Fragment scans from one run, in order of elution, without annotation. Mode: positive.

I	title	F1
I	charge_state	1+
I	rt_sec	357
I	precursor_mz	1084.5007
peak_mz,INTENSITY
290.0147,228
490.1677,336
500.1543,901
515.1808,1744
516.1866,253
518.1670,222
533.1893,5331
534.1980,323
536.1773,662
551.1999,9999

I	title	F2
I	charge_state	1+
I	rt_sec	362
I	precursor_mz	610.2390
peak_mz,INTENSITY
290.0147,261
317.0376,564
342.0463,281
344.0630,229
354.0465,322
355.0519,641
428.1580,292
489.1631,878
490.1705,3073
500.1564,596
503.1774,334
505.1945,1505
509.1573,252
515.1791,1165
518.1666,444
523.2003,565
533.1895,9999
549.1847,211
551.1998,9672
569.2109,6381

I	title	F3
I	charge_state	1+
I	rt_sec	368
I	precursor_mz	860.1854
peak_mz,INTENSITY
163.0731,299
177.0884,9408
193.0846,269
207.0990,9999
211.0500,511
213.0473,210
223.1292,202
237.1087,216
239.1257,338
253.1408,1196
269.1363,931
283.1515,7821
287.1011,771
289.0985,285
301.1612,1537
315.1773,1704
363.9926,295
440.0433,745
442.0389,646
445.9891,489

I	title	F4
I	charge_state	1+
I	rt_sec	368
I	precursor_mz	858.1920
peak_mz,INTENSITY
174.1160,278
177.0883,9999
199.0858,346
207.0989,9462
211.0496,700
239.1250,468
253.1405,1199
269.1353,956
283.1511,8881
287.1009,602
301.1623,1887
315.1768,1363
363.9917,437
440.0415,1525
443.9911,863

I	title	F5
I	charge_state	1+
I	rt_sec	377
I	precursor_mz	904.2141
peak_mz,INTENSITY
146.0650,300
177.0883,8339
207.0989,9999
208.1008,356
211.0500,480
253.1405,743
269.1370,534
283.1511,5859
287.0996,479
301.1617,1104
329.1934,327
359.2040,838
377.2172,1389
388.0070,339
550.5418,368

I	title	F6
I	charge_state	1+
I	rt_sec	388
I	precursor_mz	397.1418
peak_mz,INTENSITY
80.9484,221
105.0705,259
253.9982,1911
272.0118,272
282.9909,262
293.0784,3320
296.0469,238
356.0672,912
397.1411,9999

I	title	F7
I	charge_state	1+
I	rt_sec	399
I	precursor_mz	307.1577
peak_mz,INTENSITY
80.9484,630
86.0971,388
120.0813,559
149.0235,859
197.0120,1708
198.9908,918
210.9907,276
213.0071,2362
214.9859,3628
225.0431,1341
229.0018,9999
229.1015,404
230.9815,1064
231.0168,252
232.9966,1470
238.0009,208
239.0588,2147
241.0383,1230
247.0124,2499
248.9926,779
252.0179,659
255.0536,1699
257.0331,2507
259.0481,204
267.0907,1005
275.0437,757
283.0859,817
307.1578,5058

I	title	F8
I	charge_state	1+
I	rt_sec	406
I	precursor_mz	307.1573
peak_mz,INTENSITY
80.9484,404
120.0811,258
197.0117,1476
198.9909,989
210.9910,382
213.0065,2590
214.9859,4648
225.0429,1233
229.0016,9999
230.9809,989
232.9969,1583
239.0229,219
239.0588,1918
241.0381,1180
247.0121,2595
248.9921,757
252.0175,442
255.0535,2141
257.0327,2915
267.0898,851
275.0430,616
283.0857,726
307.1574,5185

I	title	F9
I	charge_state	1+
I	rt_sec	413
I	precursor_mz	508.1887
peak_mz,INTENSITY
91.0578,892
149.0449,977
167.0555,2171
223.0637,7211
225.0432,3352
227.0219,425
281.0515,1045
283.0299,476
285.0096,1374
297.0823,3232
299.0618,9999
325.8102,338
340.8889,203
355.0279,215
355.0701,3293
359.0280,815
371.1009,1869
373.0793,271
397.7956,547
415.8031,316
429.0884,499

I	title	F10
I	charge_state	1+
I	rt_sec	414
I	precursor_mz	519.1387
peak_mz,INTENSITY
91.0580,1648
149.0450,1584
167.0555,3593
221.0840,282
223.0637,367
225.0433,697
239.0948,657
266.9995,238
281.0510,1090
283.0303,1190
299.0618,9999
344.9767,2086
359.0290,812
415.0373,840

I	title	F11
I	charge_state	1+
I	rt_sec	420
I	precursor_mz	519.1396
peak_mz,INTENSITY
91.0579,1609
149.0450,1640
167.0555,3396
221.0843,239
223.0637,321
225.0429,631
239.0949,740
266.9992,215
281.0509,1043
283.0304,1102
299.0618,9999
344.9765,2063
359.0286,832
415.0370,1027

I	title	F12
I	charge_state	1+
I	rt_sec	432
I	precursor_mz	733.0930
peak_mz,INTENSITY
81.0706,349
83.0861,274
95.0862,422
97.1017,356
150.9904,215
328.8153,274
338.8017,1080
356.8116,1980
363.7934,203
366.7951,1777
374.8219,263
375.7956,257
384.8062,6274
402.8183,277
407.8220,590
411.7912,403
425.8352,209
438.7804,9999
456.7916,2231
469.8018,236
479.8062,734
591.5349,2071
592.5369,583

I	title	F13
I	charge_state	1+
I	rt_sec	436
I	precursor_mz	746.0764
peak_mz,INTENSITY
95.0860,351
280.8136,253
290.7961,266
308.8079,3632
314.8160,346
318.7922,8139
319.7986,286
325.8114,417
326.8193,727
336.8027,8734
354.8136,410
359.8183,919
363.7896,2693
381.7563,282
381.8008,2754
408.7877,7099
426.7985,9999
444.8066,490
449.8148,1474
572.0107,804
574.0254,893
592.0323,286
604.5359,814
605.5444,599
664.0198,585
682.0314,3889
700.0416,4152
705.0405,553

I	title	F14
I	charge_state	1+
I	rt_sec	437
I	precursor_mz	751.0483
peak_mz,INTENSITY
212.0248,629
280.8661,773
308.8088,2394
318.7913,7841
336.8032,8583
338.2695,630
359.8169,875
363.7904,2003
381.8009,3366
408.7866,5893
426.7978,9999
449.8153,759
563.0151,861
572.0119,776
664.0098,818
682.0262,4589
700.0408,4956

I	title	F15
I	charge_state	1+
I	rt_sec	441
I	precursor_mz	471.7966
peak_mz,INTENSITY
148.8516,4698
175.0346,9999
328.9644,6085
333.2789,5213
355.2137,5129

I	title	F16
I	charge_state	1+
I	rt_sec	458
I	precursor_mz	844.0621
peak_mz,INTENSITY
149.0235,2458
208.8831,1987
221.9612,5248
226.8939,2258
236.8779,3867
239.9716,3286
252.8727,3464
253.8807,2051
254.8883,3830
280.8688,1401
283.9612,1659
285.8156,2052
308.8081,2331
318.7921,7773
325.8110,1717
336.8029,8832
363.7896,6537
381.8006,6996
382.8799,2359
383.8863,7900
396.0869,1428
408.7877,3029
426.7980,4763
471.7960,7655
489.8066,9999
495.0038,6074
513.0157,2651
653.1348,1623

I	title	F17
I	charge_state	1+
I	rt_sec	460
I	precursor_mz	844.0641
peak_mz,INTENSITY
149.0234,2824
208.8830,1604
221.9613,4331
226.8936,1804
236.8779,4177
239.9719,3161
252.8733,2693
253.8810,1874
254.8884,3701
280.8676,1803
283.9617,1426
308.8085,2593
318.7923,6972
325.8108,1766
336.8031,7636
363.7894,4917
381.8009,6342
382.8777,1896
383.8862,7529
396.0856,1573
404.8172,1487
408.7872,2949
426.7984,4892
471.7951,7436
489.8073,9999
495.0026,5595
513.0137,2702
653.1337,1594

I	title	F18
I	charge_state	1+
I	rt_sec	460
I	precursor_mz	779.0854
peak_mz,INTENSITY
290.7964,277
298.8234,359
308.8079,3149
314.8164,409
318.7922,8393
325.8105,282
326.8185,1125
336.8028,9355
359.8184,1301
363.7898,2961
381.8005,2939
397.7959,370
404.8190,268
408.7333,366
408.7876,7143
426.7982,9999
438.7826,359
449.8131,1471
471.7938,246
489.8073,324
600.0430,768
602.0557,691
647.0525,324
692.0434,669
709.9421,269
710.0624,4843
728.0731,4067
733.0759,644

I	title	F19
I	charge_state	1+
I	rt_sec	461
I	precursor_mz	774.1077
peak_mz,INTENSITY
298.8241,319
308.8079,3537
314.8199,309
318.7921,9189
319.7996,414
326.8185,1041
336.8026,9384
354.8120,559
359.8176,1099
363.7898,2925
381.8006,2561
384.8035,281
404.8147,410
408.7876,7363
426.7984,9999
438.7800,408
444.8099,373
449.8154,1847
600.0385,746
602.0565,1015
620.0629,276
665.0546,234
692.0450,862
709.9412,254
710.0616,4084
727.9529,262
728.0727,4201
733.0739,495

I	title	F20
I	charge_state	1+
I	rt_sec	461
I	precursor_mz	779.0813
peak_mz,INTENSITY
290.7977,319
291.7144,235
308.8075,3137
314.8166,245
318.7924,8222
325.8083,283
326.8182,857
336.8026,8002
354.8145,693
359.8195,1025
363.7903,2317
381.8006,2573
384.8053,602
404.8152,504
408.7873,6845
426.7984,9999
438.7812,658
444.8065,688
449.8135,1488
489.8030,364
600.0393,858
602.0508,757
626.4575,247
692.0531,757
710.0617,4497
728.0717,4077
733.0798,485
751.0852,443

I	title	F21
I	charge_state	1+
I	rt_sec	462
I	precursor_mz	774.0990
peak_mz,INTENSITY
274.8028,346
280.8691,376
298.8230,425
308.8080,4260
314.8183,644
318.7921,9560
325.8109,493
326.8190,791
336.8027,9496
354.8130,619
359.8176,1267
363.7901,3503
366.7926,345
381.8005,3188
384.8060,353
408.7331,400
408.7877,8427
426.7984,9999
438.7816,1308
444.8100,409
449.8156,1671
600.0367,752
602.0579,971
620.0682,406
692.0480,873
710.0621,4609
728.0731,5141
733.0761,599

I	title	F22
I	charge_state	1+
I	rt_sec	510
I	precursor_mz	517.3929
peak_mz,INTENSITY
85.8780,485
144.1564,591
197.0126,1783
198.9915,963
202.1454,600
213.0065,4004
214.9863,5151
225.0436,1695
229.0017,9999
230.9819,631
232.9978,1781
239.0591,1617
241.0377,723
247.0130,1944
248.9923,704
255.0543,2085
257.0335,1532
307.3419,1379
307.3705,1218
371.9294,702
431.1839,763
449.3442,751
464.2812,676
496.5170,796
517.3922,7636

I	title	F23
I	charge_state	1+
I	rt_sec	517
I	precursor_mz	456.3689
peak_mz,INTENSITY
86.0609,211
116.0711,426
137.0090,282
153.0037,1987
155.0190,2046
171.0142,9999
171.0768,302
173.0918,351
178.0352,204
179.0554,948
181.0717,319
194.0306,550
197.0663,4821
220.0820,203
270.1449,332
286.1398,881
391.3043,437
433.3534,3254

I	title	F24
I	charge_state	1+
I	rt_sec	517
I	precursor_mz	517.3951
peak_mz,INTENSITY
106.8517,624
175.0352,794
197.0116,981
213.0069,1605
214.9853,3264
229.0015,9999
230.9804,1045
232.9966,1229
239.0592,937
247.0122,1981
255.0520,829
257.0326,2101
275.0448,685
307.3323,1114
307.3618,1462
329.3972,855
517.3904,6440

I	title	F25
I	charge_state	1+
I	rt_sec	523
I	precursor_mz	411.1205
peak_mz,INTENSITY
88.9787,684
175.0344,9999
189.0505,358
209.0187,2854
233.0563,303
267.0412,1863
284.2931,260
366.3727,339
411.1192,454

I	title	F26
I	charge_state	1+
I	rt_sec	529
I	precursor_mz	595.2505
peak_mz,INTENSITY
255.2109,215
307.3757,209
502.1707,239
508.2119,421
516.1885,476
518.2029,9999
536.2125,4057
554.2233,4406
572.2306,245
577.2359,250
595.2509,429

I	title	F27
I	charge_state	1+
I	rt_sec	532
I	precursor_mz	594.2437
peak_mz,INTENSITY
290.0144,327
344.0618,248
354.0452,516
355.0537,389
356.0632,211
410.1098,1129
424.0862,539
491.1773,544
492.1872,1258
502.1689,423
505.1965,307
507.2108,3137
517.1973,3530
520.1837,270
533.1859,279
534.1947,352
535.2056,9999
553.2170,4392
576.2321,653

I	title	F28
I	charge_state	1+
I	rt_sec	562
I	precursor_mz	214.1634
peak_mz,INTENSITY
86.0970,567
87.1003,383
90.9038,1521
131.9299,5634
141.1470,571
149.9405,9999
167.9509,573
168.1383,443
169.1417,471
172.9565,1178
186.1686,496
214.1634,1535

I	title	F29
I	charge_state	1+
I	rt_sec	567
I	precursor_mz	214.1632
peak_mz,INTENSITY
86.0970,660
87.1002,483
90.9038,1509
131.9299,5688
140.1436,230
141.1469,709
149.9405,9999
167.9510,524
168.1383,572
169.1418,695
172.9565,1181
186.1685,576
214.1633,2053

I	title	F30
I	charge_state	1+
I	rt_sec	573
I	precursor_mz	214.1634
peak_mz,INTENSITY
86.0970,781
87.1003,558
90.9038,1527
131.9299,5751
140.1435,253
141.1469,904
149.9405,9999
167.9510,499
168.1382,618
169.1419,807
172.9566,1078
186.1687,793
214.1633,2585

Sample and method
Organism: Alteromonas
Mass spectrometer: Q Exactive
Medium: iron-free medium
Extract: PPL SPE, acidified to pH 2
Genotype: wild type
Method: native ESI with post-column iron addition
Study: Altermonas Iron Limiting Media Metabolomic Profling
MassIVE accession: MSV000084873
